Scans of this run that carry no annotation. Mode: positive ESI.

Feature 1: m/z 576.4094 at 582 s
strong (>30%): 574.410 573.907 565.891 342.196 421.232 276.105 528.983 400.203 417.756 439.254 573.827 336.256 203.015 297.314
medium (5-30%): 535.252 128.952 307.178 336.326 339.233 378.899 565.383 478.328 570.572 567.899 506.361 569.071 573.361 574.364 133.088 343.264 414.286 386.758

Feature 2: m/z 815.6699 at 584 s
strong (>30%): 184.073
medium (5-30%): 812.610 811.605 146.980 185.072 386.250 725.517 761.538 812.535 628.528 535.220 184.037 343.073 811.660 421.232 124.998 325.268 126.954 158.005 217.110 812.474 813.593 752.575 187.083 550.395
weak (<5%): 654.453 786.598 323.073 385.222 505.359 252.870 377.340 593.082 195.097 226.948 566.516

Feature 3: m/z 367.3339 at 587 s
strong (>30%): 365.301
medium (5-30%): 365.173 158.990 288.155 303.889 321.117 326.192 292.001 301.168 338.172 137.135 311.138 365.111 322.155 364.369 190.117 114.901 365.259 259.237 354.734 283.758 238.853 104.057 161.971 190.007 199.147 327.245 235.244 347.172 290.761 351.254 364.939

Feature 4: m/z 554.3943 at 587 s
strong (>30%): 551.352 552.391 543.377 551.891
medium (5-30%): 552.357 421.768 216.929 276.160 471.328 176.033 210.115 299.166 358.265 177.120 166.090 415.195 551.625 551.828 544.388 499.371 544.892 198.222 270.979 358.762 183.224 401.239 266.167 281.053 455.327 371.819 337.261 521.848 543.881

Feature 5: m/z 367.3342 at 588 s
strong (>30%): 365.304 365.133 365.104 282.194 364.304
medium (5-30%): 148.088 267.144 365.165 299.865 175.152 184.902 193.151 206.871 291.100 129.858 229.070 290.018 192.105 201.148 365.190 151.149 365.250 343.121 251.136 264.164 309.074 334.741 362.385

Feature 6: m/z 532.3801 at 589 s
strong (>30%): 144.077 529.318 529.876 530.312 522.362 421.849 521.359 515.323 135.000 530.830 530.866 237.241 463.216 529.375 340.219 530.374 254.140 419.344 479.395 171.868 197.226 442.799 309.183 333.119 529.597 291.182 313.092 437.515 460.177 478.350 447.147

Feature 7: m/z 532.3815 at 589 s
strong (>30%): 521.880 525.284 529.821 406.757 392.780 530.385 359.286 336.260 155.859 253.275 298.169 529.180
medium (5-30%): 201.038 521.368 529.313 491.334 497.288 496.312 188.097 486.219 341.347 177.114 529.880 234.150 465.879 314.244 418.839 377.994 396.225 529.793 393.277 517.439 133.079 134.060 165.087 276.155

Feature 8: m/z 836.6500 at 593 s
strong (>30%): 146.980 833.582 833.638 184.074 631.570 653.544 834.588 834.646 650.583
medium (5-30%): 832.584 777.538 833.748 131.135 778.531 109.099 650.519 184.024 632.563 185.074 226.958 775.570 162.955 215.177 832.648 95.082 206.003 248.251 773.497 834.715 342.311 627.546 666.028 149.111 161.137 422.786 556.129

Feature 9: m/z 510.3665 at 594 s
strong (>30%): 507.327 499.853 373.208 508.331 499.361 133.084 508.863
medium (5-30%): 507.875 292.735 210.118 352.172 336.255 199.187 253.070 273.056 342.211 228.035 381.196 309.823 221.145 232.124 253.174 339.669 254.141 341.351 437.217 467.233 374.215 492.354 443.231 441.290

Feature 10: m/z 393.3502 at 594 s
strong (>30%): 138.012 391.317 383.160 210.880 390.744 179.030 391.685 327.922 259.087 288.935 185.016 282.061 295.273 304.027 309.680 149.021 337.221 391.216 187.950 240.078 252.137 232.221 279.950 329.235 384.087

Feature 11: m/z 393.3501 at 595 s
strong (>30%): 391.312 209.152 274.033 390.092 391.118 331.328 125.000 348.318 352.179 267.222 277.174 220.959 189.163 350.274 174.820 349.267 191.086 367.028 171.001 182.156 391.189 377.368 313.170 327.220 302.240 350.341 391.271 231.079 359.328

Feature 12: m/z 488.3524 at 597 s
strong (>30%): 477.341 485.287 351.209 486.353 226.953 485.792
medium (5-30%): 478.338 270.213 298.681 481.964 329.697 232.129 419.189 452.320 180.057 485.861 249.031 254.142 312.311 330.897 486.579 276.152 486.291 464.253 153.080 210.123 421.246 355.259 419.055

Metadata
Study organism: Homo sapiens
MS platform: maXis
Preparation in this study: Samples extracted with ethyl acetate or methanol; analysed by LC-MS/MS on a maXis qTOF instrument.
Study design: Tandem MS dataset of lung samples from cystic fibrosis patients, extracted with ethyl acetate or methanol. The design compares the two extraction solvents across samples.
Clinical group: cystic fibrosis
Extract: ethyl acetate
Data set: Lung cysticFibrosis tandemMS
